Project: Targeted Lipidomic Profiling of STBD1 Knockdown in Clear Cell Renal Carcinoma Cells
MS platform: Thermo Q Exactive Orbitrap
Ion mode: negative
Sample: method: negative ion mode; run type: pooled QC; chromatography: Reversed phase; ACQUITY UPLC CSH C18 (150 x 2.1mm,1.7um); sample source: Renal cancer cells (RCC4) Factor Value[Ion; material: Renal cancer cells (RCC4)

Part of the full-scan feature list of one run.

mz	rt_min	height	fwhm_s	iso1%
869.7158	14.22	1.8e4	15	-
248.9838	14.27	3.5e4	141	-
948.7753	14.27	3.3e4	26	-
739.6589	14.30	9.5e4	7	-
506.8622	14.30	1.8e4	31	-
982.7939	14.33	1.6e5	7	58
972.7649	14.33	8.6e4	8	70
954.7199	14.33	3.7e4	7	-
589.9017	14.33	1.6e4	84	-
375.8784	14.33	1.5e4	126	-
708.6520	14.35	1.4e5	7	-
876.7076	14.35	1.2e5	7	66
698.6236	14.35	9.7e4	7	-
724.8735	14.35	6.4e4	141	-
537.9017	14.35	3.3e4	135	-
604.8727	14.35	3.0e4	49	-
595.8600	14.35	2.4e4	80	-
708.8288	14.35	2.2e4	76	-
922.6544	14.35	1.8e4	7	-
764.6394	14.38	1.7e5	8	50
650.6458	14.38	7.1e4	7	-
785.5411	14.38	5.6e4	8	-
714.8447	14.38	5.3e4	151	-
795.5691	14.38	5.0e4	7	-
580.8669	14.38	4.3e4	159	-
796.7046	14.38	4.1e4	7	-
704.8160	14.38	3.4e4	85	-
786.6749	14.38	3.3e4	8	-
786.8440	14.38	2.3e4	58	-
788.6759	14.38	2.2e4	8	-
662.8312	14.38	1.9e4	93	-
562.8241	14.38	1.6e4	98	-
370.8870	14.38	1.6e4	72	-
575.8639	14.38	1.6e4	137	-
458.8678	14.38	1.5e4	97	-
830.7615	14.38	1.5e4	26	-
1008.8095	14.41	1.5e5	7	64
766.6941	14.41	1.1e5	8	50
756.6653	14.41	8.9e4	8	71
998.7813	14.41	7.2e4	7	70
980.7699	14.41	4.4e4	11	63
636.8285	14.41	4.3e4	148	-
1076.7975	14.41	2.8e4	7	-
536.8849	14.41	2.7e4	64	-
778.5588	14.41	2.0e4	7	-
1025.7944	14.41	1.7e4	8	-
783.6844	14.44	3.1e4	8	-
880.6731	14.44	2.8e4	8	70
715.4545	14.44	2.2e4	23	-
579.8728	14.44	1.7e4	74	-
740.6789	14.47	1.1e5	8	52
730.6507	14.47	8.2e4	7	49
646.8573	14.47	7.3e4	149	-
716.8429	14.49	1.7e4	58	-
1006.7856	14.49	1.5e4	15	72
725.6429	14.52	1.4e5	8	44
822.6304	14.52	1.0e5	7	63
742.5734	14.52	5.3e4	8	-
744.5722	14.52	5.3e4	7	-
842.6659	14.52	4.2e4	10	62
755.6534	14.52	3.3e4	7	-
728.6342	14.55	1.6e5	7	43
738.6633	14.55	1.1e5	8	56
770.6895	14.55	6.9e4	8	49
760.6607	14.55	6.5e4	8	61
852.6406	14.55	2.2e4	7	-
851.7894	14.58	3.4e4	69	-
605.8894	14.60	2.2e4	87	-
774.8008	14.63	1.5e4	85	-
669.6206	14.66	9.8e4	7	-
867.7161	14.66	2.0e4	15	40
1013.7802	14.69	3.0e4	15	-
1039.7955	14.74	5.0e4	13	77
970.7489	14.74	3.2e4	23	48
1010.8250	14.77	3.9e4	7	74
1014.7866	14.77	3.3e4	15	47
988.7745	14.77	2.8e4	8	-
799.7536	14.80	9.8e4	7	-
918.7173	14.80	4.4e4	23	63
810.7211	14.80	4.2e4	7	-
790.7290	14.80	3.9e4	7	-
727.6580	14.80	3.8e4	8	-
498.9150	14.80	1.9e4	89	-
1395.9340	14.80	1.7e4	12	75
1080.7071	14.80	1.6e4	25	-
710.6678	14.82	1.3e5	8	56
944.7332	14.82	1.1e5	18	66
700.6389	14.82	1.1e5	8	49
770.6813	14.82	6.1e4	7	74
780.7096	14.82	5.1e4	7	-
938.7598	14.82	3.2e4	8	42
1012.7214	14.82	3.1e4	16	76
1422.9551	14.82	2.6e4	8	-
797.7005	14.82	1.6e4	7	-
670.6289	14.85	1.0e5	5	-
680.6571	14.85	8.6e4	7	-
754.6936	14.85	8.1e4	7	55
744.6660	14.85	7.4e4	7	52
697.6474	14.85	4.1e4	7	-
868.6706	14.85	1.8e4	7	-
1465.9710	14.85	1.6e4	84	-
992.6558	14.88	3.5e4	7	50
1060.6447	14.88	2.2e4	7	-
774.6759	14.91	1.8e5	7	-
784.7047	14.91	1.5e5	7	-
756.5885	14.91	1.2e5	8	52
742.6481	14.91	7.9e4	5	-
752.6785	14.91	7.1e4	7	-
924.6686	14.91	6.4e4	8	60
738.6981	14.91	3.6e4	5	-
1421.9498	14.91	3.2e4	12	-
818.6269	14.91	2.1e4	7	-
836.6450	14.93	1.8e5	8	71
243.9531	14.93	3.5e4	80	-
801.6949	14.93	3.4e4	15	-
648.8545	14.93	2.9e4	138	-
694.7868	14.96	2.1e4	84	-
594.8430	14.96	1.9e4	82	-
1448.9671	14.99	1.6e4	26	-
673.4820	15.04	4.4e4	216	-
982.7859	15.07	7.7e4	7	56
1008.8006	15.07	4.0e4	8	80
1371.9345	15.07	4.0e4	15	90
558.8120	15.07	2.2e4	84	-
306.9379	15.07	2.1e4	46	-
1074.8128	15.07	1.8e4	10	79
826.7685	15.07	1.7e4	113	-
325.8626	15.10	2.3e4	128	-
1397.9498	15.13	8.9e4	11	89
1419.9332	15.13	3.0e4	15	93
784.6962	15.15	1.1e5	7	-
785.6996	15.15	1.1e5	8	45
794.7252	15.15	1.0e5	7	55
741.6734	15.15	1.0e5	7	-
1487.9175	15.15	1.9e4	8	-
768.7094	15.18	1.6e5	7	60
758.6812	15.18	1.5e5	7	54
1513.9359	15.18	2.0e4	10	83
1423.9656	15.21	1.4e5	11	90
1445.9469	15.21	5.4e4	13	91
763.5777	15.21	1.6e4	33	-
756.6651	15.24	1.2e5	7	44
766.6934	15.24	9.1e4	7	50
798.7203	15.24	8.1e4	7	-
788.6914	15.24	7.6e4	7	-
736.6834	15.24	6.8e4	7	49
726.6549	15.24	5.6e4	7	-
663.8473	15.24	1.6e4	77	-
1449.9808	15.26	1.3e5	11	94
1471.9633	15.26	4.1e4	11	101
1042.8145	15.26	2.3e4	8	44
1539.9513	15.26	1.6e4	6	104
1385.9501	15.29	2.0e4	10	72
1041.8105	15.29	1.5e4	12	-
1013.8295	15.32	1.5e4	8	-
431.2597	15.34	1.7e4	146	-
1411.9648	15.37	3.8e4	13	103
1497.9779	15.37	1.7e4	13	81
966.7897	15.40	3.7e4	7	-
1437.9822	15.40	3.4e4	10	88
798.7123	15.42	3.5e4	5	-
738.6987	15.45	3.6e4	7	-
799.7154	15.45	3.2e4	7	47
1421.9469	15.48	1.2e5	11	82
782.7248	15.48	8.7e4	7	-
772.6973	15.48	6.6e4	7	-
1373.9490	15.48	6.4e4	11	87
1489.9339	15.48	4.2e4	8	78
946.7482	15.48	3.5e4	18	41
1395.9303	15.48	3.0e4	10	68
1558.9300	15.48	2.9e4	15	-
972.7639	15.48	2.7e4	18	68
1557.9219	15.48	1.9e4	8	-
699.4979	15.48	1.7e4	125	-
1479.9041	15.48	1.6e4	7	113
750.6984	15.51	1.1e5	6	-
740.6700	15.51	1.1e5	5	-
770.6807	15.51	5.1e4	6	-
1583.9386	15.51	3.7e4	10	93
1505.9192	15.51	3.2e4	6	102
279.8568	15.51	2.3e4	126	-
1515.9498	15.53	7.4e4	10	89
1064.8705	15.53	3.1e4	8	78
1573.9065	15.53	2.5e4	8	-
223.8392	15.53	1.8e4	67	-
1010.8170	15.56	5.6e4	8	-
1677.9427	15.56	2.2e4	10	64
1599.9205	15.56	1.7e4	8	108
1081.8606	15.56	1.7e4	7	-
1651.9260	15.56	1.5e4	8	99
200.9397	15.56	1.5e4	76	-
1473.9784	15.59	1.8e5	11	85
1455.0056	15.59	7.7e4	10	-
1541.9648	15.59	6.5e4	11	77
1609.9520	15.59	3.1e4	11	88
1090.8865	15.59	2.7e4	7	-
1531.9363	15.59	2.6e4	10	104
201.9404	15.59	2.5e4	52	-
231.8710	15.59	1.9e4	158	-
1076.8480	15.59	1.9e4	10	-
